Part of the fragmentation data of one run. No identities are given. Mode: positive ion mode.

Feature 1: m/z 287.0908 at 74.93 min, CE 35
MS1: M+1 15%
[202.994, 999]

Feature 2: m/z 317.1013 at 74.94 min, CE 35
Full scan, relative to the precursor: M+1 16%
[233.023, 999]
[231.040, 95]
[232.008, 74]

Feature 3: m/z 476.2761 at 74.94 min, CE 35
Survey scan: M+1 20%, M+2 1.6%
[458.290, 999]
[335.314, 693]
[415.315, 104]
[261.254, 53]
[243.169, 21]

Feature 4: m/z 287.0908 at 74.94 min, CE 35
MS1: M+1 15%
[203.014, 999]
[203.996, 477]
[202.174, 41]

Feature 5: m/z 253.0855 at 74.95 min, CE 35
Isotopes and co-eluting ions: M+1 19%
[151.044, 999]
[238.011, 227]
[225.124, 208]
[235.010, 168]
[129.086, 94]
[197.137, 77]
[151.984, 63]
[185.181, 62]
[95.108, 55]
[164.944, 51]
[216.219, 30]
[211.022, 29]
[177.147, 29]
[123.136, 28]
[212.070, 27]
[191.090, 26]
[179.148, 23]
[206.964, 22]
[104.966, 22]
[182.021, 21]

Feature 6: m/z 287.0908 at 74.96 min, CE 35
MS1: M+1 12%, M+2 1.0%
[203.013, 999]

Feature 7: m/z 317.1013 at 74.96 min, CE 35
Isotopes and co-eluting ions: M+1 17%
[233.029, 999]
[231.086, 97]
[232.001, 79]

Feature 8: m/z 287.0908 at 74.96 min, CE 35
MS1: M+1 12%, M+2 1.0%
[203.022, 999]
[203.993, 844]

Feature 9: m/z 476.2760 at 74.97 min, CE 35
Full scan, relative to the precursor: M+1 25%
[458.260, 999]
[335.297, 704]
[415.266, 116]
[261.279, 51]
[304.352, 21]

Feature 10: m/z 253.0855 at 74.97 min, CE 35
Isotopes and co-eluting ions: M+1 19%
[151.000, 999]
[238.083, 220]
[225.186, 116]
[152.015, 110]
[235.114, 79]
[128.877, 63]
[239.206, 48]
[206.995, 43]
[167.110, 35]
[123.014, 34]
[224.198, 33]
[179.147, 32]
[197.134, 25]
[217.236, 23]

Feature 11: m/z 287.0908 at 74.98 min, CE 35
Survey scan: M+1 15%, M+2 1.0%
[203.009, 999]

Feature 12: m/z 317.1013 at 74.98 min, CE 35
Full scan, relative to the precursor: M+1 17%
[233.002, 999]
[231.056, 102]

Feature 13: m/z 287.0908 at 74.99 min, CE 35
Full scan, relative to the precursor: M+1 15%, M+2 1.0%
[202.998, 999]
[204.025, 177]

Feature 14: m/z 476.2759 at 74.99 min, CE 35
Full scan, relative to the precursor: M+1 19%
[458.274, 999]
[335.303, 825]
[415.277, 84]
[261.237, 43]
[243.249, 34]

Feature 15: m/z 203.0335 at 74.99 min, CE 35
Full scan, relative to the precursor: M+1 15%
[158.963, 999]
[147.022, 403]
[175.032, 297]
[131.011, 203]

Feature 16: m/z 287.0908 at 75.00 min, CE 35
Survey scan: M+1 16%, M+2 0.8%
[202.998, 999]

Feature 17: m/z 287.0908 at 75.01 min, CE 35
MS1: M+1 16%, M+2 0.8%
[203.036, 999]
[204.031, 145]

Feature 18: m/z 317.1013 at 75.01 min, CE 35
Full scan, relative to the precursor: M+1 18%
[233.055, 999]
[231.058, 98]
[232.181, 95]

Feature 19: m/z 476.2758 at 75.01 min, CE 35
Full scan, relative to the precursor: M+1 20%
[458.230, 999]
[335.315, 689]
[415.346, 83]
[261.235, 48]
[243.177, 27]
[333.113, 25]

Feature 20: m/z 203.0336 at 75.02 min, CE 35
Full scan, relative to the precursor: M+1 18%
[158.971, 999]
[146.933, 445]
[175.011, 373]
[131.046, 184]

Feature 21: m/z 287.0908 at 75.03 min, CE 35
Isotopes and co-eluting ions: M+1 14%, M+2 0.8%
[202.980, 999]

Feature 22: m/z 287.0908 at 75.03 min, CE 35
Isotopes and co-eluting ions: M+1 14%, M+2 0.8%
[203.047, 999]
[203.992, 728]
[202.172, 48]

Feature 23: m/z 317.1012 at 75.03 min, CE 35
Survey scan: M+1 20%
[233.045, 999]
[231.007, 85]
[231.997, 78]

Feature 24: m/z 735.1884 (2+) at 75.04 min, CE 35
[592.279, 999]
[716.840, 420]
[717.533, 307]
[453.313, 178]
[611.340, 125]
[615.365, 112]
[523.472, 108]
[425.408, 107]
[537.580, 100]
[650.198, 94]
[507.345, 87]
[551.680, 81]
[575.647, 59]
[505.446, 54]
[637.219, 54]
[533.370, 54]
[467.721, 53]
[738.425, 53]
[478.445, 52]
[895.811, 50]
[563.507, 49]
[489.733, 48]

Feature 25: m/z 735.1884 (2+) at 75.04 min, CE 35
[592.154, 999]
[592.811, 131]
[717.546, 32]

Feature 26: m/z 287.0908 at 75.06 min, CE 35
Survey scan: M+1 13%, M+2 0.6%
[202.984, 999]

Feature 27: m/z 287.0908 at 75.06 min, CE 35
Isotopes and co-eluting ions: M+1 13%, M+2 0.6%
[203.019, 999]
[204.027, 462]

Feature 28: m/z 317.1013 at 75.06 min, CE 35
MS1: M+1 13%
[233.039, 999]
[231.076, 91]
[232.020, 79]

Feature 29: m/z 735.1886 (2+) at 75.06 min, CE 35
[592.068, 999]
[717.050, 482]
[425.344, 292]
[523.370, 267]
[453.513, 226]
[600.477, 158]
[435.420, 142]
[717.790, 141]
[707.773, 126]
[697.489, 114]
[551.490, 112]
[587.530, 107]
[637.639, 98]
[461.128, 96]
[683.840, 95]
[481.144, 93]
[449.232, 90]
[545.620, 88]
[691.312, 87]
[364.553, 86]
[635.496, 82]
[727.113, 76]

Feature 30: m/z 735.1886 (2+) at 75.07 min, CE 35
[592.296, 999]
[717.460, 32]

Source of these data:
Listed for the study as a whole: Petroselinum crispum, blank sample
Acquired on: LTQ-FT (Thermo Fisher Scientific)
Sample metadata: tissue: shoot; organism: Petroselinum crispum; cultivar: Paramount; treatment: cultivation shelf grown, 34S labeled
Study: LC-MS analysis of parsley
